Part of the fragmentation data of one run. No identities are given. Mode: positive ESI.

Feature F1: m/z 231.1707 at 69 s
1. 80.021; 114
2. 116.074; 157
3. 117.074; 150
4. 121.078; 82
5. 132.097; 157
6. 172.071; 98
7. 186.137; 111
8. 188.923; 78
9. 213.050; 101
10. 231.172; 999

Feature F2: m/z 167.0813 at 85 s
1. 84.959; 125
2. 118.963; 68
3. 121.075; 142
4. 121.911; 73
5. 123.117; 64
6. 131.015; 73
7. 149.071; 90
8. 152.061; 68
9. 153.041; 64
10. 167.083; 999

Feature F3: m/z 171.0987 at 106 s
1. 98.060; 91
2. 104.018; 143
3. 137.131; 61
4. 149.001; 134
5. 152.945; 52
6. 153.132; 65
7. 154.989; 104
8. 158.996; 52
9. 171.101; 999

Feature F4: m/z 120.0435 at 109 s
1. 92.048; 194
2. 93.068; 54
3. 93.199; 50
4. 120.042; 999

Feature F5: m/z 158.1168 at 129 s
1. 90.950; 73
2. 91.012; 95
3. 99.081; 89
4. 125.003; 73
5. 128.004; 89
6. 138.028; 76
7. 145.981; 95
8. 146.084; 73
9. 146.961; 76
10. 158.120; 999

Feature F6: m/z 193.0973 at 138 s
1. 84.936; 51
2. 120.084; 62
3. 131.061; 99
4. 132.067; 95
5. 134.007; 46
6. 135.048; 53
7. 139.048; 49
8. 147.090; 508
9. 148.096; 276
10. 193.100; 999

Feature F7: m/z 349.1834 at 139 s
1. 116.071; 37
2. 121.073; 37
3. 123.042; 39
4. 128.068; 37
5. 159.090; 72
6. 170.019; 72
7. 245.119; 61
8. 304.065; 51
9. 331.125; 39
10. 349.183; 999

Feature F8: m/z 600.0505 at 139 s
1. 120.042; 79
2. 167.003; 83
3. 171.073; 79
4. 218.988; 113
5. 307.037; 225
6. 398.092; 239
7. 399.113; 103
8. 472.137; 999
9. 473.144; 293
10. 600.053; 137

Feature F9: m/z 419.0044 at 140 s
1. 81.023; 156
2. 132.096; 166
3. 134.024; 137
4. 142.048; 161
5. 184.086; 199
6. 196.136; 180
7. 223.014; 151
8. 364.945; 142
9. 411.666; 189
10. 419.006; 999

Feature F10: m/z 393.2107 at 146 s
1. 116.067; 92
2. 154.047; 96
3. 206.006; 96
4. 213.168; 102
5. 233.143; 130
6. 257.144; 96
7. 302.035; 105
8. 354.062; 108
9. 376.040; 102
10. 393.207; 999

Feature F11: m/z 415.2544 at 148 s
1. 84.077; 119
2. 86.098; 150
3. 89.058; 999
4. 133.085; 965
5. 177.113; 381
6. 178.085; 103
7. 189.115; 106
8. 233.072; 115
9. 395.125; 112
10. 415.258; 140

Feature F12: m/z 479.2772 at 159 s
1. 87.041; 162
2. 89.059; 999
3. 111.040; 102
4. 133.085; 632
5. 199.095; 109
6. 287.148; 151
7. 331.175; 106
8. 476.240; 206
9. 476.740; 195
10. 477.236; 125

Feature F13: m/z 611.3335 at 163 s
1. 87.042; 260
2. 89.059; 999
3. 133.085; 806
4. 177.112; 309
5. 393.210; 165
6. 437.234; 171
7. 608.314; 934
8. 608.817; 556
9. 609.316; 278
10. 609.821; 119

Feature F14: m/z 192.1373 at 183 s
1. 103.052; 108
2. 105.070; 815
3. 106.075; 51
4. 106.919; 93
5. 122.095; 306
6. 135.043; 85
7. 145.044; 105
8. 192.140; 999

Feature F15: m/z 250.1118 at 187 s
1. 134.049; 36
2. 152.058; 15
3. 164.088; 16
4. 182.048; 390
5. 183.052; 40
6. 184.048; 19
7. 194.053; 52
8. 213.110; 18
9. 235.099; 15
10. 250.113; 999

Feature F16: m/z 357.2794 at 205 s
1. 95.086; 144
2. 119.084; 183
3. 127.077; 142
4. 133.101; 144
5. 147.118; 202
6. 149.132; 175
7. 161.133; 146
8. 175.149; 159
9. 201.163; 144
10. 357.281; 999

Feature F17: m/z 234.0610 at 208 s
1. 125.128; 77
2. 128.073; 77
3. 131.017; 110
4. 138.997; 89
5. 157.006; 92
6. 191.993; 107
7. 203.073; 83
8. 206.066; 999
9. 207.061; 127
10. 234.059; 806

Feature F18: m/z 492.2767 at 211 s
1. 98.060; 166
2. 201.130; 177
3. 215.139; 152
4. 257.158; 141
5. 297.141; 141
6. 297.218; 141
7. 329.195; 152
8. 413.252; 177
9. 489.365; 166
10. 492.276; 999

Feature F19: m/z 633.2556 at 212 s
1. 185.104; 105
2. 211.085; 163
3. 225.102; 120
4. 239.121; 132
5. 254.106; 102
6. 255.113; 292
7. 271.143; 103
8. 299.142; 523
9. 300.139; 180
10. 633.255; 999

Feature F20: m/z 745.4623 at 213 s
1. 299.234; 22
2. 363.251; 50
3. 383.220; 999
4. 384.223; 258
5. 385.236; 611
6. 386.238; 155
7. 401.230; 414
8. 402.234; 151
9. 561.832; 42
10. 743.453; 31

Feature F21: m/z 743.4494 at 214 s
1. 297.222; 36
2. 361.238; 39
3. 383.220; 999
4. 384.222; 220
5. 385.232; 83
6. 401.230; 493
7. 402.234; 114
8. 560.328; 62
9. 560.826; 40
10. 743.450; 36

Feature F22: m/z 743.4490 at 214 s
1. 297.215; 37
2. 361.244; 90
3. 362.245; 43
4. 383.219; 999
5. 384.223; 371
6. 385.239; 73
7. 401.229; 579
8. 402.232; 108
9. 560.324; 41
10. 561.331; 51

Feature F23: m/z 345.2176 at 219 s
1. 123.059; 151
2. 170.063; 182
3. 184.072; 535
4. 185.068; 389
5. 199.086; 136
6. 206.064; 282
7. 220.093; 202
8. 284.173; 187
9. 285.194; 373
10. 345.215; 999

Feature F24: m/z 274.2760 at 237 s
1. 81.035; 40
2. 95.084; 82
3. 109.098; 48
4. 212.238; 56
5. 252.122; 44
6. 256.262; 776
7. 257.267; 180
8. 262.146; 38
9. 271.053; 41
10. 274.275; 999

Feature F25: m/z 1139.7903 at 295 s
1. 373.274; 151
2. 395.257; 999
3. 396.260; 263
4. 413.266; 572
5. 414.272; 116
6. 429.228; 81
7. 447.242; 175
8. 765.017; 86
9. 767.524; 364
10. 768.527; 195

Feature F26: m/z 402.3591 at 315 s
1. 81.067; 39
2. 135.117; 42
3. 195.135; 41
4. 283.265; 999
5. 284.267; 148
6. 323.276; 50
7. 341.285; 43
8. 359.295; 46
9. 400.339; 83
10. 402.361; 623

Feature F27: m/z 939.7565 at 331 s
1. 321.211; 93
2. 339.220; 999
3. 340.228; 183
4. 345.236; 117
5. 357.231; 792
6. 358.236; 108
7. 375.242; 387
8. 376.246; 139
9. 639.487; 802
10. 640.491; 195

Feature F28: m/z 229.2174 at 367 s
1. 83.045; 137
2. 85.103; 110
3. 99.118; 115
4. 101.058; 128
5. 111.077; 115
6. 165.960; 115
7. 188.169; 119
8. 213.186; 110
9. 224.091; 115
10. 229.219; 999

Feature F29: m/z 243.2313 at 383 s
1. 79.050; 109
2. 81.070; 89
3. 85.101; 77
4. 89.062; 94
5. 121.102; 97
6. 135.116; 92
7. 136.132; 106
8. 173.154; 83
9. 192.166; 83
10. 243.234; 999

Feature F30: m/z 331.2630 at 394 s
1. 81.068; 68
2. 121.101; 64
3. 135.117; 53
4. 149.131; 62
5. 161.119; 40
6. 163.153; 41
7. 175.144; 52
8. 195.139; 45
9. 203.175; 53
10. 331.265; 999

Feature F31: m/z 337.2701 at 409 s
1. 144.992; 34
2. 149.131; 38
3. 163.042; 23
4. 177.096; 53
5. 207.132; 36
6. 243.059; 34
7. 297.120; 57
8. 335.232; 59
9. 337.272; 999

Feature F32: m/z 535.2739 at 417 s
1. 389.179; 177
2. 403.191; 96
3. 405.207; 151
4. 419.225; 168
5. 433.199; 136
6. 433.235; 117
7. 434.258; 92
8. 435.251; 133
9. 447.220; 176
10. 535.272; 999

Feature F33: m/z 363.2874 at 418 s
1. 184.887; 29
2. 233.907; 30
3. 265.071; 50
4. 302.117; 34
5. 336.892; 27
6. 361.276; 82
7. 363.286; 999

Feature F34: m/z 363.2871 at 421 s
1. 103.031; 106
2. 130.943; 119
3. 158.982; 160
4. 238.886; 111
5. 249.032; 86
6. 323.036; 82
7. 323.248; 94
8. 339.204; 90
9. 345.180; 74
10. 363.288; 999

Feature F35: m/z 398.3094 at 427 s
1. 82.064; 50
2. 115.024; 29
3. 116.068; 29
4. 227.186; 32
5. 266.286; 539
6. 267.282; 87
7. 306.317; 42
8. 352.297; 43
9. 365.326; 32
10. 398.312; 999

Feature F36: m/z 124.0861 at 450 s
1. 83.056; 56
2. 124.087; 999

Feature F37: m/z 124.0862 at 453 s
1. 83.059; 101
2. 124.086; 999

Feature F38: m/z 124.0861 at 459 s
1. 83.060; 89
2. 124.086; 999

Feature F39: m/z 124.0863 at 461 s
1. 84.065; 103
2. 124.087; 999

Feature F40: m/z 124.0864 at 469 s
1. 123.088; 86
2. 124.023; 36
3. 124.038; 65
4. 124.086; 999

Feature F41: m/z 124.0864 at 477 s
1. 123.086; 150
2. 124.086; 999
3. 124.277; 108
4. 124.298; 45

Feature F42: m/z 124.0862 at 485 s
1. 123.090; 213
2. 124.039; 52
3. 124.086; 999

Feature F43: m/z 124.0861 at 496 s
1. 84.044; 42
2. 124.087; 999

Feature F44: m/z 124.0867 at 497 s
1. 123.090; 128
2. 123.966; 10
3. 124.087; 999

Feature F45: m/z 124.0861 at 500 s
1. 109.037; 40
2. 124.086; 999

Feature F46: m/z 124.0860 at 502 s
1. 83.059; 27
2. 124.086; 999

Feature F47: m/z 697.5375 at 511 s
1. 83.086; 64
2. 109.103; 76
3. 145.049; 66
4. 158.961; 81
5. 185.095; 68
6. 266.256; 90
7. 357.277; 78
8. 385.107; 90
9. 535.276; 85
10. 697.530; 999

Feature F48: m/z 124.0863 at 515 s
1. 83.051; 68
2. 124.086; 999

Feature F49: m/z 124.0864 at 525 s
1. 83.057; 15
2. 124.087; 999

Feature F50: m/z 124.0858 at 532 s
1. 83.060; 129
2. 107.054; 32
3. 124.086; 999

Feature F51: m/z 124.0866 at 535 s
1. 83.060; 13
2. 124.086; 999

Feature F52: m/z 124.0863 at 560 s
1. 84.042; 22
2. 124.087; 999

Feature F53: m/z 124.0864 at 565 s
1. 123.963; 31
2. 124.036; 120
3. 124.058; 35
4. 124.086; 999

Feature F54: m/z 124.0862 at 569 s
1. 80.050; 51
2. 83.061; 227
3. 84.042; 59
4. 124.088; 999

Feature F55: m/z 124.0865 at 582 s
1. 123.091; 169
2. 124.038; 78
3. 124.086; 999

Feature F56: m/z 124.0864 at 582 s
1. 83.059; 37
2. 96.041; 43
3. 108.035; 27
4. 124.088; 999

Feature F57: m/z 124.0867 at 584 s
1. 83.056; 75
2. 124.086; 999

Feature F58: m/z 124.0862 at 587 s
1. 107.062; 26
2. 124.087; 999

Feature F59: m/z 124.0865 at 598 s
1. 107.058; 76
2. 124.085; 999

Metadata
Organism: Homo sapiens
Acquired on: maXis
Clinical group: healthy
Method: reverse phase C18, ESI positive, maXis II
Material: feces
Extract: methanol-water (1:1)
Data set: twin study
Tags: fecal, NAFLD, twins
